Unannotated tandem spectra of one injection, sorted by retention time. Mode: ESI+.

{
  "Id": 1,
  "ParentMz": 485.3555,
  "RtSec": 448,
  "mz": [106.949, 162.015, 163.086, 163.145, 184.889, 185.135, 223.045, 269.775, 273.097, 300.178, 304.938, 317.387, 319.226, 321.132, 371.370, 445.255, 450.533, 483.303],
  "ab": [68, 73, 55, 67, 68, 72, 65, 50, 53, 60, 67, 65, 67, 100, 52, 53, 58, 53]
}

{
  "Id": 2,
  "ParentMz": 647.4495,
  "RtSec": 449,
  "mz": [123.041, 213.077, 235.050, 240.143, 242.964, 246.154, 263.147, 294.122, 362.847, 385.240, 403.236, 479.312, 512.356, 535.322, 545.367, 560.384, 643.787, 645.417],
  "ab": [42, 49, 47, 47, 48, 82, 44, 44, 42, 44, 46, 44, 45, 44, 64, 43, 45, 100]
}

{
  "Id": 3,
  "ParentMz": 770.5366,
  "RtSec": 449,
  "mz": [95.084, 108.081, 109.078, 135.083, 177.119, 247.912, 248.213, 257.100, 437.303, 439.290, 565.437, 634.438, 669.331, 684.102, 685.434, 686.452, 687.437, 727.371],
  "ab": [13, 100, 26, 13, 16, 12, 15, 13, 15, 14, 13, 12, 12, 14, 40, 21, 14, 15]
}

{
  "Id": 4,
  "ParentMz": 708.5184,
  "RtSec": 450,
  "mz": [383.147, 439.200, 440.195, 440.247, 495.263, 496.273, 497.269, 551.329, 552.338, 553.315, 553.348, 607.391, 608.399, 609.392, 647.404, 663.454, 664.461, 688.454],
  "ab": [26, 86, 16, 12, 100, 36, 13, 85, 17, 13, 13, 61, 34, 12, 14, 18, 15, 17]
}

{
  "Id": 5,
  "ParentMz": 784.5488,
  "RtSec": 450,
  "mz": [88.071, 96.925, 107.073, 120.076, 122.097, 123.098, 124.090, 125.083, 260.205, 383.143, 439.205, 495.266, 496.253, 551.309, 552.313, 553.330, 608.381, 685.421],
  "ab": [6, 5, 14, 6, 100, 13, 26, 6, 6, 8, 10, 13, 6, 7, 6, 6, 9, 7]
}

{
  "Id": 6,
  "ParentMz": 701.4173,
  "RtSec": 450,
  "mz": [126.156, 184.905, 281.058, 293.166, 312.291, 400.152, 498.224, 509.329, 519.252, 561.365, 571.064, 633.867, 649.055, 682.429, 683.442, 685.403, 698.504, 699.480],
  "ab": [17, 16, 22, 20, 17, 16, 17, 20, 20, 17, 30, 18, 22, 19, 19, 17, 17, 100]
}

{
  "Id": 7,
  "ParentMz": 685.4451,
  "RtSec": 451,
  "mz": [685.436],
  "ab": [100]
}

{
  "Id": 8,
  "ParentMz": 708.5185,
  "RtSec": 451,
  "mz": [383.143, 384.132, 406.728, 439.200, 440.204, 495.265, 496.268, 551.325, 552.333, 553.320, 607.393, 608.399, 663.448, 664.457, 687.480, 705.518, 706.462, 706.526],
  "ab": [38, 14, 15, 70, 32, 100, 54, 48, 26, 18, 52, 44, 45, 13, 17, 25, 14, 35]
}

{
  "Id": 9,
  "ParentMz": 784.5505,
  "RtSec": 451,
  "mz": [107.073, 122.096, 123.095, 124.088, 196.143, 203.154, 311.184, 315.185, 439.209, 452.292, 495.264, 496.261, 550.333, 551.321, 607.389, 685.433, 687.447, 782.021],
  "ab": [11, 100, 19, 11, 5, 5, 4, 5, 11, 5, 11, 4, 5, 9, 5, 4, 5, 4]
}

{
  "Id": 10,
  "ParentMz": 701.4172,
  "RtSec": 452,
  "mz": [47.044, 162.086, 184.878, 241.162, 288.075, 389.243, 519.286, 568.361, 571.240, 619.404, 644.656, 670.464, 682.438, 682.918, 683.436, 685.443, 699.478, 701.414],
  "ab": [9, 8, 8, 8, 8, 9, 9, 11, 8, 10, 10, 11, 10, 17, 8, 11, 100, 20]
}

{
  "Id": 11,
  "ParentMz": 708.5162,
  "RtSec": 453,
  "mz": [383.142, 384.146, 439.205, 440.202, 495.270, 496.274, 551.325, 551.381, 552.326, 607.383, 608.392, 663.454, 664.455, 687.469, 688.471, 705.448, 705.506, 706.516],
  "ab": [14, 14, 59, 24, 100, 54, 75, 16, 30, 32, 31, 19, 25, 12, 11, 14, 25, 18]
}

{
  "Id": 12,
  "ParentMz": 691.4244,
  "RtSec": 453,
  "mz": [67.000, 118.091, 171.089, 178.153, 402.105, 412.262, 413.880, 439.211, 443.400, 449.346, 495.298, 546.934, 686.412, 687.435, 688.446, 689.439, 689.502, 689.553],
  "ab": [9, 8, 11, 10, 11, 9, 9, 12, 9, 10, 9, 12, 14, 73, 100, 16, 10, 9]
}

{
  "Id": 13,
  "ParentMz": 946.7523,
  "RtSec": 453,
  "mz": [175.135, 213.160, 280.194, 285.123, 285.134, 285.191, 363.175, 420.249, 495.267, 496.266, 607.376, 607.392, 608.390, 663.451, 664.452, 685.447, 699.479, 699.973],
  "ab": [40, 27, 31, 30, 29, 32, 35, 32, 100, 28, 30, 34, 42, 33, 39, 35, 29, 37]
}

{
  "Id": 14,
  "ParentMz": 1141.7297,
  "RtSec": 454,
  "mz": [363.172, 401.229, 479.266, 480.270, 481.279, 482.256, 495.264, 497.278, 551.328, 552.331, 607.382, 608.396, 663.451, 664.456, 665.466, 685.434, 686.441, 687.431],
  "ab": [6, 8, 100, 43, 14, 7, 15, 11, 17, 18, 18, 12, 14, 18, 7, 67, 42, 9]
}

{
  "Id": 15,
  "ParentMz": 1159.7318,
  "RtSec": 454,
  "mz": [269.177, 362.928, 443.262, 495.256, 497.274, 498.285, 499.285, 499.432, 501.318, 517.876, 519.252, 607.388, 622.666, 685.436, 686.435, 687.429, 688.455, 806.978],
  "ab": [5, 6, 6, 9, 33, 16, 10, 6, 8, 5, 5, 8, 5, 100, 71, 18, 6, 6]
}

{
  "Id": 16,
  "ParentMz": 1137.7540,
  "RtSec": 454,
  "mz": [401.226, 439.202, 440.210, 457.284, 479.265, 480.271, 495.264, 496.271, 551.327, 552.338, 553.339, 607.388, 608.397, 663.449, 664.455, 685.435, 686.436, 687.416],
  "ab": [17, 22, 16, 12, 100, 36, 65, 23, 75, 38, 18, 67, 29, 85, 46, 87, 27, 12]
}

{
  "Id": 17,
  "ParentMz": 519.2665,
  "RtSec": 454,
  "mz": [74.053, 120.140, 132.083, 159.117, 229.146, 251.053, 286.135, 323.074, 353.663, 364.171, 421.090, 477.257, 479.263, 480.276, 492.380, 504.229, 516.373, 517.402],
  "ab": [19, 24, 19, 23, 24, 20, 22, 19, 29, 17, 17, 18, 100, 18, 18, 19, 17, 17]
}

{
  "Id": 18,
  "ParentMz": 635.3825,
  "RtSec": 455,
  "mz": [104.860, 127.074, 193.080, 200.772, 205.085, 211.102, 211.168, 251.092, 270.106, 279.152, 445.250, 523.220, 526.260, 572.401, 575.352, 576.361, 633.441, 635.381],
  "ab": [54, 52, 48, 42, 46, 72, 44, 100, 42, 44, 45, 43, 42, 42, 63, 57, 90, 78]
}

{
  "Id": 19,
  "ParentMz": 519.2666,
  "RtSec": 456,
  "mz": [107.001, 174.138, 178.121, 215.097, 251.040, 252.019, 267.140, 300.178, 352.675, 375.246, 392.244, 445.229, 466.178, 479.274, 514.764, 516.341, 517.353, 519.260],
  "ab": [15, 17, 15, 13, 15, 13, 15, 14, 15, 16, 14, 13, 18, 13, 12, 17, 57, 100]
}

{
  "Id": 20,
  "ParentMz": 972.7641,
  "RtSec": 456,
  "mz": [179.060, 254.181, 309.131, 310.134, 327.079, 438.393, 439.206, 495.264, 496.270, 515.198, 551.326, 552.325, 553.320, 607.388, 608.385, 658.785, 663.457, 685.445],
  "ab": [25, 19, 86, 22, 18, 18, 47, 61, 29, 18, 67, 31, 18, 100, 27, 20, 31, 47]
}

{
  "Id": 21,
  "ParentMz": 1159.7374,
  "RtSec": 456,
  "mz": [212.144, 383.145, 463.492, 480.904, 495.109, 495.254, 497.280, 497.390, 498.287, 499.261, 501.313, 501.321, 685.435, 686.287, 686.434, 686.567, 687.437, 703.451],
  "ab": [4, 4, 4, 4, 4, 6, 25, 5, 13, 4, 4, 7, 100, 5, 39, 4, 6, 5]
}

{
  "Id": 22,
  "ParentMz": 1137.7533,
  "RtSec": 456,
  "mz": [284.182, 439.198, 440.201, 471.327, 475.300, 477.324, 478.402, 481.303, 495.259, 496.267, 551.326, 552.335, 607.388, 608.394, 663.455, 664.459, 685.422, 1054.707],
  "ab": [15, 29, 18, 15, 22, 18, 20, 17, 93, 18, 68, 34, 53, 61, 100, 40, 21, 16]
}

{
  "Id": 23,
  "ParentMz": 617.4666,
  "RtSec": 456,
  "mz": [132.090, 139.095, 233.065, 244.144, 251.094, 256.162, 258.141, 285.012, 293.165, 311.135, 335.214, 373.010, 433.419, 506.288, 516.342, 549.341, 571.040, 595.884],
  "ab": [81, 81, 86, 95, 81, 79, 95, 83, 79, 81, 79, 84, 83, 78, 100, 76, 72, 90]
}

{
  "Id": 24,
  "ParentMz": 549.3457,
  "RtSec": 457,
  "mz": [74.932, 133.069, 151.074, 161.059, 179.071, 185.084, 197.078, 197.128, 207.066, 225.076, 226.216, 234.117, 251.135, 377.195, 420.302, 434.249, 437.213, 489.315],
  "ab": [34, 28, 31, 40, 39, 30, 30, 53, 37, 100, 31, 27, 27, 41, 35, 28, 37, 42]
}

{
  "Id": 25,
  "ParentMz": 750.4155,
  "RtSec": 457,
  "mz": [205.089, 233.074, 251.093, 449.139, 495.298, 631.413, 685.434, 686.443, 687.456, 693.348, 694.350, 695.349, 709.379, 710.386, 711.380, 712.369, 747.494, 748.518],
  "ab": [8, 10, 9, 8, 7, 10, 41, 16, 7, 23, 14, 9, 100, 26, 48, 26, 14, 8]
}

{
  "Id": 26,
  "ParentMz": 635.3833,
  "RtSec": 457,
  "mz": [159.081, 173.061, 187.075, 188.954, 205.086, 209.077, 215.076, 223.091, 229.147, 233.082, 251.089, 252.094, 403.229, 575.356, 631.444, 632.447, 633.410, 633.454],
  "ab": [28, 21, 50, 24, 30, 19, 32, 25, 20, 56, 100, 27, 30, 49, 37, 32, 28, 51]
}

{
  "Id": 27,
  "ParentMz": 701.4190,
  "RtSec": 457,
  "mz": [268.296, 275.173, 320.148, 337.243, 345.140, 427.424, 454.784, 535.318, 551.314, 575.353, 583.641, 642.253, 646.836, 682.953, 685.428, 686.426, 698.456, 699.476],
  "ab": [32, 33, 34, 31, 32, 44, 35, 39, 31, 34, 32, 35, 32, 34, 50, 32, 36, 100]
}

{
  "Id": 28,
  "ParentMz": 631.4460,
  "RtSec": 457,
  "mz": [109.065, 153.087, 159.085, 187.071, 190.133, 223.144, 233.076, 239.135, 251.091, 269.100, 310.966, 458.241, 504.328, 573.389, 575.348, 576.377, 629.430, 631.437],
  "ab": [24, 23, 26, 32, 28, 29, 44, 24, 68, 24, 25, 31, 24, 24, 59, 24, 31, 100]
}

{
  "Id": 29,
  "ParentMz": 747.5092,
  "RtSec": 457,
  "mz": [187.079, 205.083, 206.089, 223.096, 251.088, 269.107, 315.065, 333.063, 463.219, 575.362, 685.432, 686.434, 693.352, 694.350, 695.357, 709.378, 710.376, 711.384],
  "ab": [15, 11, 11, 11, 22, 10, 13, 11, 10, 13, 16, 11, 20, 13, 13, 100, 38, 22]
}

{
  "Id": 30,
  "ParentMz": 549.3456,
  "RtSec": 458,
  "mz": [133.065, 137.059, 151.077, 161.059, 165.050, 179.070, 189.053, 203.770, 207.063, 225.075, 282.140, 377.195, 433.254, 437.206, 489.319, 490.315, 491.320, 549.340],
  "ab": [71, 39, 30, 67, 24, 81, 35, 19, 53, 92, 24, 50, 29, 22, 82, 35, 21, 100]
}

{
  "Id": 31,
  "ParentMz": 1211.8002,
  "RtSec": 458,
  "mz": [161.056, 225.075, 281.138, 437.218, 489.315, 491.322, 549.340, 550.343, 551.349],
  "ab": [4, 13, 3, 4, 8, 3, 100, 36, 6]
}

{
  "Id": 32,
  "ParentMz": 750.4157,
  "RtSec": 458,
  "mz": [205.090, 233.076, 251.088, 263.086, 387.208, 575.354, 685.440, 686.437, 691.442, 693.347, 694.348, 695.338, 709.376, 710.380, 711.375, 712.379, 747.498, 748.499],
  "ab": [7, 8, 14, 6, 6, 11, 25, 10, 6, 19, 10, 9, 100, 36, 38, 15, 11, 7]
}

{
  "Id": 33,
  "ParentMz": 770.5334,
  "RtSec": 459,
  "mz": [76.013, 94.881, 108.081, 109.080, 165.080, 212.026, 219.065, 444.151, 561.714, 584.051, 598.385, 607.384, 608.381, 685.438, 686.446, 692.939, 701.374, 768.527],
  "ab": [15, 13, 100, 28, 17, 13, 13, 13, 17, 13, 13, 24, 17, 52, 16, 13, 13, 16]
}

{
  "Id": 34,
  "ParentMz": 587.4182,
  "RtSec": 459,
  "mz": [117.086, 147.114, 205.102, 216.923, 256.134, 256.226, 260.115, 272.200, 305.098, 315.087, 316.197, 333.126, 369.218, 417.236, 428.680, 519.273, 520.280, 587.411],
  "ab": [9, 10, 10, 11, 13, 11, 12, 10, 9, 13, 11, 9, 9, 9, 10, 10, 11, 100]
}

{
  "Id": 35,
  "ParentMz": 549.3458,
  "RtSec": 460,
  "mz": [133.065, 139.071, 161.058, 167.069, 179.067, 185.073, 189.054, 207.064, 225.073, 376.189, 377.197, 433.249, 434.264, 437.223, 439.222, 489.314, 490.315, 549.339],
  "ab": [30, 32, 43, 54, 51, 34, 25, 63, 63, 34, 35, 22, 29, 35, 35, 75, 27, 100]
}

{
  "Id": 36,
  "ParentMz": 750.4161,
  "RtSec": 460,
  "mz": [205.086, 206.089, 252.111, 269.108, 653.308, 653.344, 685.436, 686.441, 693.345, 694.351, 695.327, 696.359, 709.378, 710.378, 711.382, 712.379, 747.501, 748.505],
  "ab": [12, 11, 10, 12, 17, 15, 65, 18, 30, 13, 18, 10, 100, 51, 94, 28, 23, 13]
}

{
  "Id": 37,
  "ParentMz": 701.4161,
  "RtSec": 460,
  "mz": [284.206, 290.329, 293.150, 327.065, 332.294, 387.180, 423.262, 495.242, 529.834, 682.423, 683.420, 684.471, 685.385, 685.482, 686.139, 698.419, 698.487, 701.411],
  "ab": [47, 41, 47, 49, 48, 54, 41, 45, 47, 47, 42, 49, 47, 47, 42, 59, 57, 100]
}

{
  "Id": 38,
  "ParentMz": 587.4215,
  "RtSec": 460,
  "mz": [97.035, 139.079, 149.097, 150.139, 184.886, 191.111, 205.090, 249.246, 267.133, 293.126, 370.266, 472.231, 519.259, 520.279, 541.408, 542.466, 556.832, 585.461],
  "ab": [88, 55, 54, 71, 71, 61, 77, 75, 70, 54, 64, 59, 57, 59, 65, 100, 86, 61]
}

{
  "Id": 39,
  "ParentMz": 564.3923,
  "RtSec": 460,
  "mz": [109.869, 110.061, 166.119, 174.088, 240.119, 258.138, 263.163, 343.234, 370.260, 370.291, 392.237, 393.252, 403.207, 479.486, 504.366, 505.363, 561.393, 562.398],
  "ab": [35, 32, 34, 31, 54, 47, 30, 31, 90, 38, 35, 40, 41, 31, 100, 87, 48, 32]
}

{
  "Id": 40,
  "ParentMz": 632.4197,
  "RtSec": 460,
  "mz": [161.092, 177.060, 195.096, 205.087, 216.916, 251.092, 287.011, 293.173, 294.189, 308.142, 344.178, 417.280, 461.272, 568.669, 570.375, 572.385, 575.363, 632.414],
  "ab": [62, 30, 37, 60, 41, 56, 30, 49, 35, 47, 41, 33, 33, 37, 41, 62, 35, 100]
}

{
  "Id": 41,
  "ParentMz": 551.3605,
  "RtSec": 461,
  "mz": [107.088, 121.068, 137.095, 139.076, 161.060, 167.070, 168.065, 179.071, 185.080, 207.072, 225.077, 377.198, 437.214, 438.221, 489.310, 491.334, 549.340, 551.354],
  "ab": [27, 22, 30, 48, 27, 100, 20, 40, 34, 42, 57, 22, 32, 23, 26, 27, 43, 30]
}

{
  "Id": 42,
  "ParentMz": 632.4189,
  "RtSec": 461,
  "mz": [126.100, 137.065, 145.097, 174.125, 182.106, 216.137, 222.147, 223.098, 244.131, 251.084, 265.065, 267.123, 293.174, 355.101, 464.233, 547.320, 572.400, 573.373],
  "ab": [46, 53, 52, 44, 45, 54, 60, 49, 55, 100, 63, 52, 98, 51, 45, 53, 56, 54]
}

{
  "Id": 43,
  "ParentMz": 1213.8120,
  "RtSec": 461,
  "mz": [167.069, 185.078, 207.063, 225.075, 437.226, 439.224, 489.319, 491.318, 491.335, 496.301, 546.376, 547.382, 549.339, 550.342, 551.356, 552.356, 553.355, 685.435],
  "ab": [8, 17, 7, 13, 7, 7, 10, 9, 7, 6, 24, 11, 71, 36, 100, 28, 9, 12]
}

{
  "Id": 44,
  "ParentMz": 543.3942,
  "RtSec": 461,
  "mz": [128.076, 137.058, 139.840, 152.077, 156.066, 163.076, 166.148, 258.128, 326.208, 332.181, 360.160, 371.247, 407.450, 432.230, 434.242, 497.376, 526.695, 541.033],
  "ab": [51, 65, 55, 49, 53, 55, 47, 49, 46, 46, 53, 47, 48, 81, 100, 73, 62, 51]
}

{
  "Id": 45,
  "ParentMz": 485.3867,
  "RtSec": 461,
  "mz": [93.069, 151.150, 155.843, 174.943, 203.207, 207.867, 213.105, 222.127, 258.237, 275.053, 293.157, 310.226, 344.219, 359.197, 364.851, 399.308, 483.363, 485.386],
  "ab": [31, 25, 31, 23, 21, 21, 27, 21, 33, 25, 25, 28, 27, 20, 20, 46, 35, 100]
}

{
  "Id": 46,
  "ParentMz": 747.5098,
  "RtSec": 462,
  "mz": [205.097, 233.086, 233.180, 251.090, 317.034, 447.159, 575.327, 635.372, 653.313, 685.431, 687.443, 693.344, 694.354, 695.356, 709.379, 710.374, 711.383, 747.501],
  "ab": [10, 9, 9, 14, 9, 9, 12, 9, 12, 9, 10, 34, 9, 11, 100, 37, 28, 28]
}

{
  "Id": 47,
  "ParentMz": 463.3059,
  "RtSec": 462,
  "mz": [127.157, 150.068, 157.049, 159.801, 161.132, 234.026, 269.993, 317.695, 322.266, 333.165, 335.111, 349.181, 351.166, 353.169, 415.221, 421.261, 461.372, 463.300],
  "ab": [11, 17, 13, 10, 12, 10, 16, 11, 13, 10, 12, 11, 29, 13, 12, 12, 19, 100]
}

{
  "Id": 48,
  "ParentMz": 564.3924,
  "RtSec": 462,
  "mz": [49.934, 95.088, 110.105, 156.069, 163.149, 197.083, 211.084, 257.198, 258.132, 258.145, 310.316, 370.262, 482.366, 523.320, 551.159, 561.391, 562.864, 564.388],
  "ab": [55, 54, 39, 57, 43, 100, 45, 46, 38, 52, 53, 82, 41, 50, 44, 48, 39, 90]
}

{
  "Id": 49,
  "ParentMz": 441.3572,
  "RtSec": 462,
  "mz": [84.964, 97.064, 107.054, 109.063, 111.055, 114.060, 181.049, 241.050, 276.062, 313.029, 322.166, 326.151, 331.652, 344.651, 352.678, 353.177, 427.189, 441.352],
  "ab": [17, 24, 13, 17, 13, 14, 68, 15, 14, 15, 18, 13, 15, 13, 100, 36, 18, 59]
}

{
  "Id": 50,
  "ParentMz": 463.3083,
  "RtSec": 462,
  "mz": [183.053, 190.080, 203.026, 215.161, 219.212, 280.084, 281.188, 295.113, 296.129, 351.175, 352.179, 354.193, 407.230, 408.246, 409.011, 423.264, 437.307, 463.305],
  "ab": [10, 13, 10, 11, 11, 10, 12, 10, 10, 56, 10, 10, 13, 11, 11, 12, 10, 100]
}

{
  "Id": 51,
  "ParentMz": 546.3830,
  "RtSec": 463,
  "mz": [76.918, 119.048, 137.059, 151.043, 151.075, 165.051, 183.069, 203.020, 296.198, 377.186, 432.229, 434.247, 470.978, 543.301, 543.378, 543.414, 544.374, 544.401],
  "ab": [34, 31, 60, 35, 36, 64, 71, 35, 37, 52, 100, 84, 35, 42, 61, 63, 42, 70]
}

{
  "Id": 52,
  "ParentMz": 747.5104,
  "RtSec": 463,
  "mz": [179.951, 187.074, 205.084, 229.062, 233.078, 251.088, 387.197, 447.148, 686.456, 687.483, 693.352, 695.353, 709.379, 710.381, 711.381, 744.526, 745.501, 745.540],
  "ab": [7, 9, 14, 10, 9, 34, 8, 9, 8, 17, 34, 14, 100, 30, 35, 18, 15, 8]
}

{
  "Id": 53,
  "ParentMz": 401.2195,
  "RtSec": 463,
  "mz": [62.015, 148.121, 191.145, 192.150, 206.026, 208.043, 218.023, 222.027, 223.024, 230.069, 262.054, 264.036, 264.107, 316.218, 324.249, 354.199, 360.104, 399.344],
  "ab": [69, 52, 100, 49, 49, 88, 50, 51, 50, 71, 51, 69, 51, 51, 51, 75, 50, 53]
}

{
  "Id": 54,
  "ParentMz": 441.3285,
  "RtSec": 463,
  "mz": [97.068, 109.065, 119.980, 125.060, 153.052, 181.047, 208.047, 248.173, 264.047, 311.040, 324.653, 326.141, 352.677, 353.178, 353.667, 354.166, 403.168, 423.172],
  "ab": [51, 64, 30, 43, 37, 100, 29, 32, 27, 28, 56, 33, 97, 27, 29, 30, 27, 28]
}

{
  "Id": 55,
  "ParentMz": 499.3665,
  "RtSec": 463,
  "mz": [135.117, 138.135, 139.048, 150.098, 177.089, 179.079, 195.099, 204.091, 217.917, 223.088, 289.092, 299.251, 450.178, 459.314, 460.327, 480.450, 497.317, 499.361],
  "ab": [11, 10, 15, 12, 10, 11, 11, 12, 10, 10, 10, 10, 10, 12, 10, 11, 14, 100]
}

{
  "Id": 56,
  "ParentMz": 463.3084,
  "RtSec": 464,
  "mz": [89.005, 95.045, 107.081, 113.060, 141.055, 157.047, 199.095, 207.818, 213.905, 243.933, 259.246, 276.197, 302.098, 327.343, 347.177, 351.172, 352.186, 460.334],
  "ab": [24, 26, 24, 29, 48, 28, 24, 25, 24, 23, 28, 25, 25, 25, 25, 100, 36, 34]
}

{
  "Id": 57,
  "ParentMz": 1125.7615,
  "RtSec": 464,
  "mz": [351.181, 463.303, 464.305, 465.317, 466.320, 685.437, 686.442],
  "ab": [5, 100, 30, 27, 5, 17, 5]
}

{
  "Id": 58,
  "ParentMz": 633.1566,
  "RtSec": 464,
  "mz": [151.072, 153.058, 174.130, 182.083, 211.102, 223.104, 245.072, 285.009, 288.994, 293.173, 303.005, 309.148, 337.203, 429.187, 461.267, 473.799, 543.125, 631.426],
  "ab": [40, 43, 43, 42, 40, 48, 40, 73, 43, 93, 40, 48, 39, 41, 41, 46, 42, 100]
}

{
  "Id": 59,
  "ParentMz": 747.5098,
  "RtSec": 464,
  "mz": [187.076, 205.085, 233.077, 234.142, 251.091, 331.139, 387.200, 403.203, 577.298, 685.437, 693.346, 694.360, 695.339, 709.382, 710.389, 711.375, 745.494, 745.509],
  "ab": [12, 16, 10, 9, 17, 9, 15, 11, 8, 17, 22, 12, 13, 100, 35, 24, 11, 9]
}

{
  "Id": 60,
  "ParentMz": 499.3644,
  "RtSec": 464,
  "mz": [121.099, 150.110, 158.968, 175.077, 179.071, 214.887, 225.107, 228.900, 259.166, 284.821, 295.247, 335.389, 382.203, 391.215, 426.725, 485.402, 495.061, 499.360],
  "ab": [28, 21, 26, 22, 29, 20, 24, 22, 21, 25, 24, 27, 26, 25, 30, 21, 24, 100]
}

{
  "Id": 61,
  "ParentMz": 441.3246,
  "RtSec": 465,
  "mz": [101.876, 109.059, 109.074, 153.048, 158.102, 181.048, 191.147, 250.080, 264.049, 264.110, 325.143, 325.653, 344.660, 352.679, 353.178, 353.671, 354.185, 357.296],
  "ab": [33, 41, 30, 30, 29, 62, 53, 31, 28, 33, 30, 37, 33, 86, 100, 58, 71, 36]
}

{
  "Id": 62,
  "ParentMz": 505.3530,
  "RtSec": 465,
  "mz": [126.892, 158.077, 186.047, 187.107, 261.059, 279.097, 282.103, 288.795, 302.164, 306.818, 336.210, 361.227, 393.222, 394.241, 457.271, 503.337, 503.386, 503.819],
  "ab": [43, 63, 49, 50, 52, 60, 53, 41, 55, 43, 49, 45, 100, 44, 49, 100, 44, 69]
}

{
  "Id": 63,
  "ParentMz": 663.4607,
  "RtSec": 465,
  "mz": [147.117, 251.046, 307.109, 327.078, 328.081, 383.141, 384.145, 385.149, 439.204, 440.205, 441.212, 495.267, 496.270, 497.273, 551.327, 552.332, 607.386, 608.394],
  "ab": [5, 12, 9, 45, 13, 69, 21, 4, 100, 32, 6, 99, 30, 6, 33, 15, 11, 7]
}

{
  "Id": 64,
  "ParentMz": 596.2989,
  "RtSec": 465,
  "mz": [123.070, 138.132, 140.008, 161.100, 162.911, 174.078, 207.105, 294.136, 311.294, 351.216, 434.212, 441.210, 474.887, 497.288, 498.275, 553.349, 576.700, 596.294],
  "ab": [5, 5, 6, 6, 8, 7, 5, 5, 6, 5, 6, 9, 6, 17, 7, 5, 6, 100]
}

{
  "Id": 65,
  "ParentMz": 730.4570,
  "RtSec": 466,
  "mz": [282.149, 300.156, 346.152, 685.436, 686.437, 687.439, 688.448, 727.457, 728.496, 730.452],
  "ab": [3, 3, 4, 41, 100, 33, 13, 4, 6, 10]
}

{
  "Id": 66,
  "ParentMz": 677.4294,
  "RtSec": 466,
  "mz": [251.043, 279.089, 307.096, 327.080, 383.142, 439.203, 440.207, 449.216, 495.265, 496.266, 505.266, 551.328, 552.334, 553.351, 607.394, 608.380, 663.456, 677.424],
  "ab": [7, 7, 8, 7, 37, 57, 18, 7, 100, 20, 7, 67, 13, 6, 46, 12, 15, 21]
}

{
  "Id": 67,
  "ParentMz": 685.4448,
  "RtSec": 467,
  "mz": [496.267, 497.277, 552.337, 682.425, 683.437, 685.437],
  "ab": [1, 1, 1, 1, 1, 100]
}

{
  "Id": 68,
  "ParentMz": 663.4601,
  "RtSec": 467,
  "mz": [147.117, 251.046, 307.112, 327.078, 328.079, 363.173, 383.142, 384.145, 439.205, 440.207, 495.266, 496.270, 497.267, 551.327, 552.332, 553.334, 607.388, 608.395],
  "ab": [5, 7, 8, 34, 5, 7, 62, 17, 76, 19, 100, 40, 8, 42, 25, 4, 24, 15]
}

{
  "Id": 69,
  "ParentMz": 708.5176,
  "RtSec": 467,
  "mz": [250.140, 327.083, 346.164, 383.139, 384.143, 439.201, 440.198, 440.214, 440.224, 495.268, 496.259, 551.330, 552.329, 607.392, 608.384, 663.457, 664.469, 705.510],
  "ab": [23, 23, 25, 25, 18, 100, 22, 20, 49, 97, 27, 72, 20, 35, 21, 27, 21, 18]
}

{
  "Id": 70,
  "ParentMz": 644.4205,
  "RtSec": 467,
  "mz": [161.113, 188.143, 207.135, 216.100, 228.136, 234.148, 235.054, 246.149, 256.131, 262.152, 320.149, 321.154, 416.207, 474.280, 534.316, 584.399, 586.413, 644.415],
  "ab": [19, 28, 54, 22, 21, 23, 20, 21, 28, 19, 28, 24, 19, 43, 20, 23, 23, 100]
}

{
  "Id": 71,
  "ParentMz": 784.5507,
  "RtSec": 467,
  "mz": [107.078, 115.119, 121.093, 122.097, 123.030, 123.093, 124.085, 327.082, 394.243, 439.208, 451.789, 495.268, 500.204, 551.327, 552.324, 607.401, 663.464, 686.446],
  "ab": [10, 5, 6, 100, 6, 16, 18, 6, 6, 8, 6, 20, 5, 9, 6, 18, 6, 6]
}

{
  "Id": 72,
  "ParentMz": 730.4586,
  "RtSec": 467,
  "mz": [243.117, 254.152, 256.149, 293.178, 300.160, 328.150, 346.166, 495.275, 498.283, 670.427, 671.431, 672.445, 685.433, 686.351, 686.437, 687.444, 688.443, 730.452],
  "ab": [7, 10, 11, 7, 11, 10, 19, 7, 11, 8, 8, 11, 35, 9, 100, 38, 10, 26]
}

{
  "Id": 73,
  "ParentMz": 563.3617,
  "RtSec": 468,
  "mz": [133.064, 151.076, 152.077, 161.060, 179.071, 180.074, 197.082, 198.088, 215.096, 276.125, 331.182, 391.214, 448.272, 451.228, 503.340, 560.394, 561.391, 563.359],
  "ab": [30, 53, 17, 14, 60, 15, 100, 21, 18, 16, 18, 42, 31, 18, 19, 35, 19, 61]
}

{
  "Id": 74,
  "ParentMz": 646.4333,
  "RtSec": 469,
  "mz": [147.121, 207.137, 216.102, 223.095, 234.148, 235.047, 240.745, 262.147, 280.155, 283.121, 302.140, 362.160, 534.313, 584.382, 585.389, 586.413, 644.416, 646.429],
  "ab": [63, 28, 29, 37, 45, 32, 28, 28, 45, 32, 43, 26, 25, 37, 39, 62, 100, 87]
}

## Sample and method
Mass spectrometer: maXis
Extract: methanol
Run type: standard
Dose: 10 µM
Dataset: NIH Pharmacologically Active Library
Repository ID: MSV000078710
